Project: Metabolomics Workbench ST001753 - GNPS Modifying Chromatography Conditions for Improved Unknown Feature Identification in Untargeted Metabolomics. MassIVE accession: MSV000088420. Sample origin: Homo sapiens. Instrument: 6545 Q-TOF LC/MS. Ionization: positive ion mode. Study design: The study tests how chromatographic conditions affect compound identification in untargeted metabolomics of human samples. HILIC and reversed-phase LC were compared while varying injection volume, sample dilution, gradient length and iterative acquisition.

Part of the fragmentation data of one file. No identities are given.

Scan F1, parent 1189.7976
large (>25%): [1189.792]
medium (5-25%): [524.368, 184.072, 666.431]
small (<5%): [248.117, 506.359, 769.544, 667.033, 1187.813, 525.373, 104.106, 1092.716, 1129.646, 1174.045]

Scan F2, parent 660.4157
large (>25%): [660.411, 184.072]
medium (5-25%): [601.308, 477.317]
small (<5%): [86.096]

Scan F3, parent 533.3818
large (>25%): [533.379, 104.107]
medium (5-25%): [339.249, 337.235, 319.224]
small (<5%): [184.072, 86.096]

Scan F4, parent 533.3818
large (>25%): [533.378, 104.107]
medium (5-25%): [339.249, 319.224, 337.234, 184.071]
small (<5%): [311.218, 86.097]

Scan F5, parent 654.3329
large (>25%): [637.305]
medium (5-25%): [581.241, 638.308]

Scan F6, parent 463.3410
large (>25%): [239.160, 463.340]
medium (5-25%): [247.165, 211.131, 183.098, 240.164]

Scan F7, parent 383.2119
large (>25%): [170.002, 155.986, 198.032, 212.048, 184.017, 226.064, 141.970, 240.079, 254.095, 267.103]
medium (5-25%): [253.088, 113.975, 281.118, 268.111, 127.990, 123.996, 140.027, 109.981, 310.156, 239.073, 308.142, 154.043]

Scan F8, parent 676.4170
large (>25%): [676.415, 617.340]
medium (5-25%): [493.348]
small (<5%): [644.392, 184.072, 618.343, 86.097, 585.315, 146.980, 461.319]

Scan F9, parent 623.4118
large (>25%): [184.073, 623.410]
medium (5-25%): [185.075]

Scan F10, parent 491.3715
large (>25%): [491.368, 473.359, 437.341]
medium (5-25%): [455.349, 403.358, 413.343, 427.355, 395.329, 83.085, 69.070, 431.347, 81.069, 187.147, 149.132, 419.330, 251.202, 375.323, 341.242, 97.100, 135.115, 377.267, 85.100]

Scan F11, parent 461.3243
large (>25%): [237.145, 265.177, 461.325, 219.135, 181.083]
medium (5-25%): [247.165, 209.115, 275.195, 55.054, 184.070]
small (<5%): [223.170, 293.207, 235.128, 239.164, 417.330, 183.098, 387.198, 211.144, 69.069, 238.149, 266.184]

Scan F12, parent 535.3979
large (>25%): [535.395, 339.250]
medium (5-25%): [255.155, 219.136, 340.250]
small (<5%): [311.220, 499.376, 517.391, 517.349, 279.214, 149.132]

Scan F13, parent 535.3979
large (>25%): [535.396, 339.249]
medium (5-25%): [219.135, 340.254]
small (<5%): [255.155, 311.218]

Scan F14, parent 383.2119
large (>25%): [170.002, 212.048, 155.986, 198.033, 226.064, 184.017, 141.971, 240.079, 254.097]
medium (5-25%): [268.112, 267.103, 127.989, 142.006, 253.087, 281.119, 310.158, 113.976, 138.012, 239.071, 123.996, 109.981, 225.054]

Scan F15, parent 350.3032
large (>25%): [350.302]
medium (5-25%): [309.172, 287.806, 244.865, 307.155, 269.229, 109.100]
small (<5%): [248.170, 239.089, 149.095, 272.113, 305.251, 223.065, 108.085, 293.247, 275.188, 315.231, 203.070, 111.074, 137.133, 107.086, 221.149]

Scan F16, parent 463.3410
large (>25%): [463.339, 239.159, 247.166]
medium (5-25%): [211.126, 248.167, 295.220, 249.181]
small (<5%): [95.085, 219.135, 131.084, 223.149, 240.165, 427.355, 71.086, 133.101, 293.118, 141.088, 123.117, 123.078, 293.213, 278.903]

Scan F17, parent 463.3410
large (>25%): [463.340, 247.166, 239.160]
medium (5-25%): [183.098, 445.364, 445.332]
small (<5%): [211.128, 427.323, 248.169, 275.197, 419.345, 409.343, 167.987, 295.221, 109.028, 389.266, 245.153, 135.079, 197.017, 154.095, 161.127, 238.145]

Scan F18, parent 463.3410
large (>25%): [183.098]
medium (5-25%): [463.338, 303.229, 184.100]
small (<5%): [211.129, 321.238]

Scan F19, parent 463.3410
large (>25%): [183.098, 463.338]
medium (5-25%): [303.229]
small (<5%): [181.083]

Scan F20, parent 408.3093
large (>25%): [81.018, 250.177, 94.026, 266.170]
medium (5-25%): [178.119, 221.174, 108.042, 164.104, 206.150, 179.128, 136.071, 192.134]
small (<5%): [137.080, 122.056, 165.112, 248.161, 123.064, 95.033]

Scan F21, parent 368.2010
large (>25%): [155.986, 251.072, 252.080, 170.001, 279.103, 238.065, 141.971, 265.087, 334.157, 184.018, 336.172]
medium (5-25%): [237.056, 224.048, 198.033, 212.048, 293.119, 210.033, 266.096, 307.133, 196.018, 280.110, 322.211]

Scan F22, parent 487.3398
large (>25%): [487.339]
medium (5-25%): [209.114, 245.149, 301.214, 247.166, 263.161, 265.176]
small (<5%): [319.220, 445.265, 207.099, 184.072, 95.085, 469.330, 264.162, 191.102, 302.216, 441.236, 315.232, 219.134, 123.118, 219.175, 321.240]

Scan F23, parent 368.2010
large (>25%): [251.073, 252.079, 155.986, 238.064, 170.002, 141.971, 265.087]
medium (5-25%): [237.057, 224.048, 336.174, 184.017, 322.214, 279.104, 334.157, 133.981, 234.068, 192.022, 127.992, 220.054, 113.976, 206.038, 212.048]

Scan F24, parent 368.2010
large (>25%): [251.072, 155.986, 252.080, 141.971, 238.064, 170.001, 265.088, 184.018, 334.158]
medium (5-25%): [224.049, 237.056, 279.102, 266.095, 240.081, 210.033, 198.032, 113.976, 182.002, 123.997, 127.992, 234.068, 196.015]

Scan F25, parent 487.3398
large (>25%): [487.337, 321.239, 263.161]
medium (5-25%): [209.113, 189.087, 245.146]
small (<5%): [207.098, 322.241, 153.125, 319.220, 301.214, 85.100, 220.177, 69.071, 104.108, 171.137, 165.128, 97.065, 303.225, 184.071, 447.285, 263.233]

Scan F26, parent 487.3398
large (>25%): [321.239, 487.338, 263.161]
medium (5-25%): [189.089, 209.112, 303.228, 322.242, 97.101, 281.247, 245.222]
small (<5%): [247.165, 83.085, 135.117, 55.054, 109.101, 153.125, 301.216, 264.164, 207.097, 171.139, 93.068, 263.235]

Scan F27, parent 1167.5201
large (>25%): [583.254]
medium (5-25%): [1167.515, 584.257, 869.381]

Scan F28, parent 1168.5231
large (>25%): [584.257, 583.254, 1168.516]
medium (5-25%): [870.390, 585.264]
small (<5%): [586.273, 869.385, 299.135]

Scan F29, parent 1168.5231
large (>25%): [583.253, 584.257, 1168.520]
medium (5-25%): [585.259, 870.384]
small (<5%): [297.121]

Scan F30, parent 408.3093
large (>25%): [81.019, 250.177, 94.026]
medium (5-25%): [221.173, 206.151, 108.042, 178.119, 192.136, 150.088, 164.102, 248.160, 95.034, 122.057, 266.170]
small (<5%): [151.094, 71.086, 220.166, 136.072, 123.063, 137.081]

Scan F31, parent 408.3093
large (>25%): [81.018, 250.176, 94.026]
medium (5-25%): [221.174, 206.151, 178.120, 164.104, 108.042, 150.089, 266.173, 95.033, 248.161, 109.049, 192.135, 220.166]
small (<5%): [122.058, 151.096, 136.072, 165.109, 165.017]

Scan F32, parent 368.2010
large (>25%): [155.986, 265.086, 279.103, 184.018, 170.001, 251.071, 141.971, 334.158, 266.095, 238.064, 252.078, 198.032, 322.212]
medium (5-25%): [212.050, 196.018, 210.034, 293.119, 336.176, 280.110, 206.036, 224.048, 225.058]

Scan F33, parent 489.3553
large (>25%): [489.354, 237.145]
medium (5-25%): [211.129, 275.197]
small (<5%): [301.211, 209.115, 90.977, 321.240, 239.164, 303.227, 265.175, 352.237, 356.172, 122.073, 67.054, 268.137, 445.364, 389.262, 247.165, 81.071, 319.226, 435.319]

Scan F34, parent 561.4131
large (>25%): [561.411]
medium (5-25%): [337.234, 339.248]
small (<5%): [281.171, 245.152, 338.237, 46.065, 543.401, 529.346, 502.063, 465.371]

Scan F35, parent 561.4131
large (>25%): [561.411]
medium (5-25%): [337.234, 339.249]
small (<5%): [281.171, 245.147, 543.399, 247.164, 338.240]

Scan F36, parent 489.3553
large (>25%): [489.354, 211.129]
medium (5-25%): [301.211, 321.237, 209.115, 265.175, 303.231, 191.102]
small (<5%): [247.163, 275.194, 445.366, 237.144, 79.054, 137.129, 192.108, 177.122, 239.161, 302.213]

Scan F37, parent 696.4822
large (>25%): [664.453, 184.072]
medium (5-25%): [665.457]

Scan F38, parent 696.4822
large (>25%): [664.454, 184.073]
medium (5-25%): [665.457]

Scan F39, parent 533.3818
large (>25%): [255.156, 253.140, 533.379]
medium (5-25%): [301.213]
small (<5%): [256.159]

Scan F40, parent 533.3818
large (>25%): [255.155, 253.140, 533.380]
medium (5-25%): [301.213]
small (<5%): [256.157]

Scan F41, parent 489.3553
large (>25%): [489.354, 209.114, 239.161, 303.229]
medium (5-25%): [273.181, 321.240, 265.174, 301.210]
small (<5%): [210.116, 211.129, 184.071, 71.085, 471.344, 471.417, 240.165, 109.100, 322.240, 443.386, 69.070]

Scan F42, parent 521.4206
large (>25%): [521.414, 111.043, 83.085, 97.101, 503.408, 129.054, 111.116, 101.059, 263.236, 391.356, 69.070]
medium (5-25%): [485.396, 223.168, 467.387, 57.070, 245.226, 81.070, 184.072, 177.162, 125.132, 457.402, 375.362]

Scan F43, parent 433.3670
large (>25%): [415.356, 433.364]
medium (5-25%): [81.070, 57.070, 135.118, 397.347, 95.086, 109.102, 123.116, 149.131, 289.250, 111.080, 387.363, 147.115, 119.085, 321.275, 71.086, 69.070, 175.146, 161.132, 333.277, 416.359]

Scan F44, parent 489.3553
large (>25%): [237.145, 265.176, 247.165, 489.354]
medium (5-25%): [275.196, 293.207, 219.133, 321.238]

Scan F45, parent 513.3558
large (>25%): [263.161, 245.150, 273.182, 513.352, 247.165, 271.166, 265.176]
medium (5-25%): [289.176, 233.111, 46.065, 291.193, 432.389, 459.379, 480.735, 261.146, 503.821]
small (<5%): [184.069, 69.069, 289.251, 461.398, 120.088, 290.183]

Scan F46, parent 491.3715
large (>25%): [211.130, 491.369]
medium (5-25%): [303.229, 239.161]
small (<5%): [212.133]

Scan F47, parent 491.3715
large (>25%): [211.130, 491.369]
medium (5-25%): [303.228]
small (<5%): [212.133]

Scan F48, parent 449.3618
large (>25%): [413.339, 449.358, 389.339, 403.357, 431.351]
medium (5-25%): [95.085, 81.070, 149.132, 414.340, 123.117, 395.332, 387.323, 83.086, 69.071, 265.215, 390.342, 301.248, 247.240, 131.084, 173.131, 163.146, 161.131]

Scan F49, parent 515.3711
large (>25%): [515.369, 235.129]
medium (5-25%): [46.065, 237.145, 303.227, 321.238]
small (<5%): [497.361, 301.215, 236.131, 165.090, 319.226]

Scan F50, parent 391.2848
large (>25%): [149.040]
medium (5-25%): [71.099, 57.083, 167.050]

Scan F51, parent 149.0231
large (>25%): [65.054, 93.050, 121.046]

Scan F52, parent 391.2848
large (>25%): [149.042]
medium (5-25%): [71.101, 57.084, 167.052]

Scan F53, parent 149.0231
large (>25%): [65.055, 93.052, 121.048]

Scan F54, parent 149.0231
large (>25%): [65.055, 93.052, 121.048]

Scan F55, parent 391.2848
large (>25%): [149.044]
medium (5-25%): [71.103, 57.086, 167.054]

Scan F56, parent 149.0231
large (>25%): [65.055, 93.052, 121.047]

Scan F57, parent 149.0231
large (>25%): [65.055, 93.052, 121.048]

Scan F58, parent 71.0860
large (>25%): [41.050, 43.066]
medium (5-25%): [43.030, 68.978, 55.065, 53.950]

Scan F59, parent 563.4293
large (>25%): [283.204, 339.265]
medium (5-25%): [284.206]
small (<5%): [545.429]

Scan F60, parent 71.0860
large (>25%): [41.049]
medium (5-25%): [43.065, 53.949, 55.947, 42.993, 53.050]

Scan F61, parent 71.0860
large (>25%): [43.058, 41.042]
medium (5-25%): [43.022, 44.054, 53.041]

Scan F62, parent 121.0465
large (>25%): [65.040, 94.041, 93.035]
medium (5-25%): [67.031, 52.020]
small (<5%): [93.071]

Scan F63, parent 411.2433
large (>25%): [212.048, 240.080, 184.016, 226.064, 198.033, 170.002, 155.986, 254.095, 141.970, 268.110]
medium (5-25%): [282.127, 295.135, 336.173, 281.119, 113.977, 267.102, 338.189, 253.086, 296.141, 309.150, 339.196, 213.050]
